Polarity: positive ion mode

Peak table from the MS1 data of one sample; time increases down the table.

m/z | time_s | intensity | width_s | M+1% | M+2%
117.960 | 717 | 1.3e1 | 5 | - | -
112.515 | 718 | 1.6e1 | 5 | - | -
137.958 | 718 | 1.0e1 | 4 | - | -
101.007 | 718 | 7.1e0 | 9 | - | -
440.355 | 719 | 3.3e1 | 7 | - | -
372.282 | 719 | 9.1e0 | 4 | - | -
143.958 | 720 | 3.7e1 | 22 | - | -
441.344 | 720 | 1.2e1 | 7 | - | -
110.517 | 720 | 7.1e0 | 6 | - | -
454.284 | 720 | 2.6e1 | 3 | - | -
140.957 | 720 | 1.2e1 | 4 | - | -
159.960 | 720 | 8.8e0 | 6 | - | -
142.988 | 721 | 1.1e1 | 4 | - | -
143.953 | 722 | 3.4e1 | 5 | - | -
139.985 | 723 | 5.2e1 | 29 | - | -
128.949 | 723 | 2.6e1 | 6 | - | -
396.326 | 723 | 2.2e1 | 7 | - | -
349.278 | 723 | 1.1e1 | 3 | - | -
313.233 | 723 | 5.9e1 | 10 | - | -
410.341 | 723 | 1.8e1 | 16 | - | -
485.386 | 723 | 8.8e0 | 7 | - | -
117.951 | 724 | 9.3e0 | 8 | - | -
112.513 | 724 | 2.2e1 | 5 | - | -
243.875 | 724 | 1.2e1 | 4 | - | -
101.507 | 725 | 1.0e1 | 6 | - | -
139.982 | 725 | 3.7e1 | 9 | - | -
489.321 | 725 | 2.5e1 | 5 | - | -
433.227 | 726 | 1.1e1 | 5 | - | -
184.982 | 726 | 4.3e1 | 5 | - | -
484.366 | 726 | 2.2e1 | 4 | - | -
158.959 | 727 | 5.4e1 | 38 | - | -
371.271 | 727 | 4.3e1 | 17 | - | -
153.954 | 727 | 1.1e1 | 5 | - | -
291.247 | 728 | 1.7e1 | 6 | - | -
115.963 | 728 | 2.8e1 | 14 | - | -
141.963 | 729 | 5.2e1 | 5 | - | -
416.302 | 729 | 1.0e1 | 7 | - | -
305.254 | 729 | 9.1e0 | 4 | - | -
379.306 | 729 | 2.3e1 | 3 | - | -
402.288 | 730 | 2.1e1 | 5 | - | -
523.333 | 730 | 1.4e1 | 9 | - | -
117.958 | 730 | 1.3e1 | 7 | - | -
522.345 | 730 | 3.6e1 | 5 | - | -
111.975 | 730 | 1.3e1 | 3 | - | -
313.233 | 732 | 5.2e1 | 6 | - | -
140.992 | 732 | 3.0e1 | 7 | - | -
101.502 | 732 | 8.1e0 | 5 | - | -
157.082 | 732 | 1.7e1 | 10 | - | -
497.331 | 734 | 3.5e1 | 7 | - | -
102.027 | 734 | 8.1e0 | 6 | - | -
186.958 | 734 | 2.4e1 | 3 | - | -
159.967 | 734 | 8.1e0 | 3 | - | -
241.881 | 735 | 2.4e1 | 8 | - | -
113.013 | 736 | 2.9e1 | 19 | - | -
327.246 | 736 | 2.8e1 | 19 | - | -
165.982 | 738 | 1.9e1 | 11 | - | -
156.989 | 738 | 1.3e1 | 6 | - | -
100.007 | 738 | 1.5e1 | 13 | - | -
101.505 | 738 | 7.9e0 | 5 | - | -
184.979 | 739 | 4.7e1 | 15 | - | -
157.999 | 739 | 9.1e0 | 7 | - | -
371.264 | 740 | 2.0e1 | 6 | - | -
128.951 | 740 | 2.6e1 | 7 | - | -
241.879 | 740 | 2.0e1 | 2 | - | -
243.882 | 740 | 1.8e1 | 6 | - | -
159.962 | 740 | 1.0e1 | 4 | - | -
140.991 | 741 | 2.8e1 | 7 | - | -
112.515 | 741 | 2.0e1 | 7 | - | -
245.878 | 742 | 9.1e0 | 3 | - | -
130.964 | 742 | 1.7e1 | 6 | - | -
284.914 | 742 | 8.1e0 | 4 | - | -
143.957 | 743 | 3.7e1 | 8 | - | -
101.006 | 743 | 1.1e1 | 15 | - | -
114.013 | 743 | 8.1e0 | 8 | - | -
139.987 | 744 | 5.7e1 | 5 | - | -
139.019 | 744 | 8.1e0 | 4 | - | -
182.966 | 744 | 3.6e1 | 4 | - | -
111.978 | 744 | 2.2e1 | 5 | - | -
137.958 | 744 | 1.2e1 | 6 | - | -
100.012 | 745 | 1.5e1 | 7 | - | -
522.345 | 745 | 4.6e1 | 8 | - | -
140.950 | 745 | 1.4e1 | 6 | - | -
125.970 | 745 | 1.2e1 | 5 | - | -
169.984 | 745 | 7.1e0 | 4 | - | -
184.985 | 746 | 3.4e1 | 5 | - | -
115.962 | 746 | 3.1e1 | 17 | - | -
128.945 | 746 | 2.3e1 | 6 | - | -
185.112 | 746 | 8.1e0 | 4 | - | -
113.012 | 747 | 2.7e1 | 15 | - | -
101.067 | 747 | 2.0e1 | 9 | - | -
256.911 | 747 | 9.1e0 | 4 | - | -
144.986 | 747 | 8.4e0 | 4 | - | -
366.367 | 747 | 3.3e1 | 6 | - | -
143.953 | 748 | 3.3e1 | 4 | - | -
100.504 | 748 | 4.4e1 | 7 | - | -
141.990 | 748 | 2.0e1 | 7 | - | -
112.964 | 748 | 7.1e0 | 4 | - | -
130.963 | 749 | 1.2e1 | 3 | - | -
111.977 | 750 | 8.6e0 | 6 | - | -
145.952 | 751 | 2.2e1 | 12 | - | -
